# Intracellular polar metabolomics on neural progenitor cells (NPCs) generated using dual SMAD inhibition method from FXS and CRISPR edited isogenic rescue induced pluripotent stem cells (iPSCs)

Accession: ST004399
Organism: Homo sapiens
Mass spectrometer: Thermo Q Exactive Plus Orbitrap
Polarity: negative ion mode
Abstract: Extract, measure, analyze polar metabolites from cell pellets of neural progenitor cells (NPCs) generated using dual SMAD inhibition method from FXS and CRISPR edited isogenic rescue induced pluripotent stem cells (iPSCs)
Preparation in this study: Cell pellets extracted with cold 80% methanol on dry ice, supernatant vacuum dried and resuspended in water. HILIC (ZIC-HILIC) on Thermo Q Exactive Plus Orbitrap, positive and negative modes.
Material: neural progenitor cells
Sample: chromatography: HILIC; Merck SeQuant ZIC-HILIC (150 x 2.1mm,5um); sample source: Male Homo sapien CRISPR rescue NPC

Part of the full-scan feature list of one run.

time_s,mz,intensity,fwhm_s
6,94.979,9.0e6,4
12,94.979,8.9e6,12
17,106.040,1.6e7,12
17,132.056,3.6e6,14
17,131.035,1.5e6,9
25,106.040,1.3e7,6
27,131.035,1.1e6,6
30,106.040,1.1e7,9
30,94.979,9.1e6,6
30,132.056,2.6e6,6
41,94.979,9.0e6,13
41,132.056,3.5e6,16
41,131.035,1.4e6,7
41,105.045,1.2e6,89
48,94.979,8.7e6,9
53,106.040,1.7e7,17
53,132.056,3.8e6,9
53,91.029,2.1e6,105
53,131.035,1.6e6,7
57,94.979,8.9e6,4
57,125.023,1.4e6,82
60,94.979,8.9e6,6
61,106.040,1.3e7,9
61,132.056,3.3e6,26
63,154.946,1.4e6,33
64,94.979,8.7e6,10
76,154.946,1.5e6,13
77,106.040,1.3e7,17
77,131.035,9.5e5,10
81,94.979,8.5e6,10
86,89.023,1.5e6,23
87,132.056,3.1e6,17
87,82.028,1.3e6,13
87,131.035,1.1e6,6
87,133.051,1.0e6,24
92,94.979,8.8e6,9
99,131.035,1.2e6,9
100,94.979,9.0e6,66
100,89.023,1.6e6,53
100,116.927,1.3e6,10
